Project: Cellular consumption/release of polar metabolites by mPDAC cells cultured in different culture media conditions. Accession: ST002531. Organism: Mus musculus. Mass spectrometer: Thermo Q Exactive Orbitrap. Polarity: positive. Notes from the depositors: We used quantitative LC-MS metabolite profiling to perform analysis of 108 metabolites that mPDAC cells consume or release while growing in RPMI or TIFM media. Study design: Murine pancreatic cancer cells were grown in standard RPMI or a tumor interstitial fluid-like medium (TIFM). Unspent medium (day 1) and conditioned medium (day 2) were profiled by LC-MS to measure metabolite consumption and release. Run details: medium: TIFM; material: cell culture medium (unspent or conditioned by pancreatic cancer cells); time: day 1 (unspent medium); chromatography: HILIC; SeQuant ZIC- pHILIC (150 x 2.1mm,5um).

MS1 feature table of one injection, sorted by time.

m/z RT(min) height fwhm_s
137.111 13.05 7.2e5 20
134.095 13.05 7.1e5 23
133.104 13.05 4.4e5 13
155.079 13.05 2.6e5 16
133.056 13.05 1.2e5 13
133.120 13.05 8.3e4 20
271.168 13.05 7.3e4 17
309.152 13.05 7.3e4 11
74.024 13.05 6.6e4 17
246.157 13.05 6.3e4 13
141.066 13.05 6.1e4 19
246.207 13.05 5.3e4 30
100.087 13.05 5.3e4 26
92.071 13.05 5.2e4 56
216.328 13.05 5.0e4 36
271.362 13.05 4.8e4 29
387.311 13.05 4.4e4 29
109.809 13.05 4.3e4 14
144.157 13.05 4.2e4 6
177.062 13.07 4.0e5 16
133.112 13.07 2.8e5 13
134.103 13.07 2.6e5 19
133.082 13.07 2.4e5 14
139.111 13.07 1.9e5 20
135.104 13.07 1.1e5 22
133.122 13.07 8.1e4 10
240.171 13.07 8.1e4 24
297.218 13.07 7.6e4 40
174.149 13.07 7.5e4 115
424.006 13.07 7.5e4 13
440.386 13.07 7.3e4 29
275.039 13.07 6.7e4 12
753.791 13.07 6.5e4 24
523.456 13.07 5.0e4 19
247.167 13.07 4.7e4 10
155.739 13.07 4.4e4 10
201.113 13.07 4.3e4 27
175.054 13.07 4.3e4 20
133.088 13.09 1.6e5 22
133.117 13.09 1.5e5 16
133.077 13.09 1.4e5 7
172.097 13.09 1.2e5 53
336.327 13.09 9.3e4 30
201.088 13.09 9.1e4 32
234.186 13.09 7.1e4 37
225.124 13.09 6.2e4 44
136.105 13.09 5.5e4 20
188.445 13.09 4.9e4 47
252.110 13.09 4.6e4 19
211.764 13.09 4.4e4 20
133.106 13.11 2.1e5 18
280.166 13.11 2.1e5 201
138.120 13.11 1.7e5 13
130.108 13.11 1.5e5 35
217.054 13.11 1.2e5 17
201.160 13.11 8.5e4 78
300.202 13.11 8.4e4 24
438.380 13.11 6.9e4 18
138.101 13.11 5.6e4 16
97.076 13.11 5.0e4 36
215.103 13.11 4.6e4 16
133.113 13.13 2.5e5 11
159.506 13.13 9.9e4 23
116.075 13.13 8.4e4 20
158.118 13.13 5.0e4 40
138.123 13.13 4.7e4 6
198.124 13.13 4.2e4 77
246.171 13.13 4.1e4 16
161.097 13.15 1.2e5 32
156.139 13.15 6.7e4 27
186.149 13.15 5.8e4 12
261.160 13.15 4.7e4 32
253.192 13.15 4.5e4 40
186.077 13.15 4.0e4 21
212.106 13.17 8.6e4 10
212.150 13.17 6.3e4 118
138.130 13.17 5.2e4 14
100.076 13.17 4.5e4 79
155.118 13.17 4.5e4 23
281.170 13.17 4.0e4 23
283.026 13.17 3.9e4 10
186.113 13.17 3.9e4 189
211.170 13.17 3.8e4 28
133.074 13.19 7.6e4 22
174.088 13.19 7.1e4 58
189.135 13.19 6.3e4 17
133.064 13.19 5.3e4 8
222.149 13.19 5.1e4 26
181.134 13.19 4.7e4 27
258.182 13.19 4.6e4 16
220.926 13.21 7.4e4 52
229.131 13.21 6.4e4 14
177.128 13.21 6.2e4 17
298.220 13.23 1.7e5 24
438.150 13.23 1.7e5 12
460.132 13.23 4.2e4 8
171.138 13.23 3.8e4 96
144.604 13.25 8.3e4 7
190.958 13.25 4.6e4 35
283.166 13.25 4.2e4 85
110.072 13.25 4.1e4 45
157.074 13.25 4.0e4 7
399.892 13.25 3.8e4 58
144.102 13.27 3.7e5 19
220.134 13.27 1.1e5 129
161.097 13.27 9.8e4 16
136.049 13.27 6.2e4 60
274.202 13.27 4.6e4 8
141.066 13.27 4.0e4 47
268.105 13.29 4.8e4 67
182.118 13.29 4.5e4 57
153.108 13.31 1.1e5 18
261.953 13.31 4.0e4 34
162.097 13.33 5.6e5 98
142.948 13.33 1.5e5 57
164.930 13.33 1.2e5 59
188.958 13.33 4.7e4 25
96.045 13.33 3.9e4 28
130.050 13.35 3.1e5 58
196.159 13.35 2.7e5 18
164.113 13.35 6.3e4 16
212.105 13.37 7.5e4 15
163.076 13.37 4.0e4 47
173.093 13.37 3.8e4 15
157.081 13.41 1.5e5 90
168.152 13.41 1.5e5 17
161.129 13.41 7.3e4 16
104.067 13.41 5.6e4 29
86.097 13.41 3.9e4 41
320.214 13.43 1.5e5 54
183.975 13.43 5.0e4 53
250.179 13.45 4.0e4 48
424.015 13.45 3.8e4 5
105.043 13.47 8.4e5 5
176.092 13.49 5.7e4 86
104.075 13.53 6.3e4 40
186.945 13.53 4.3e4 42
163.108 13.59 8.4e4 57
105.043 13.63 9.4e5 59
193.095 13.63 4.2e4 32
302.148 13.65 8.6e4 35
85.051 13.65 3.8e4 51
284.198 13.65 3.7e4 38
261.122 13.69 4.6e5 44
180.087 13.69 4.7e4 61
137.083 13.71 4.8e4 77
378.901 13.71 4.1e4 30
277.096 13.73 3.8e4 47
374.904 13.75 4.4e4 29
342.203 13.75 4.0e4 48
136.107 13.81 9.4e4 4
262.125 13.81 6.7e4 36
106.046 13.85 4.4e4 77
136.107 13.87 4.5e5 5
424.008 13.87 5.2e4 23
147.081 13.89 5.1e4 63
184.134 13.91 3.9e4 30
405.200 13.93 7.0e4 69
335.159 13.93 5.0e4 62
142.123 13.93 4.0e4 86
146.093 13.93 3.9e4 44
130.081 13.95 9.2e4 11
157.074 13.95 3.8e4 35
360.324 13.97 4.7e4 47
161.097 13.99 1.1e5 58
153.140 13.99 5.4e4 16
104.074 13.99 4.9e4 22
245.195 13.99 4.1e4 33
164.137 13.99 3.9e4 69
84.081 14.01 4.5e5 11
212.106 14.01 1.1e5 46
363.047 14.01 5.8e4 21
235.081 14.01 5.2e4 28
122.081 14.01 5.2e4 73
662.517 14.01 4.3e4 13
155.082 14.01 4.3e4 12
159.444 14.01 4.3e4 13
523.466 14.01 4.0e4 34
209.075 14.01 3.9e4 14
169.095 14.03 2.3e5 16
212.104 14.03 9.0e4 21
294.207 14.03 6.6e4 18
250.052 14.03 4.9e4 22
159.560 14.03 4.4e4 17
359.205 14.05 8.3e4 16
225.091 14.05 7.1e4 11
197.097 14.05 6.9e4 17
753.782 14.05 4.9e4 12
114.092 14.05 4.7e4 29
251.136 14.05 4.5e4 16
289.054 14.05 4.5e4 11
189.098 14.05 4.5e4 56
101.108 14.05 4.4e4 11
167.716 14.05 4.3e4 17
311.036 14.05 4.3e4 16
586.859 14.05 4.1e4 24
297.042 14.05 4.1e4 23
234.078 14.07 5.7e5 28
152.130 14.07 3.1e5 18
359.165 14.07 6.6e4 11
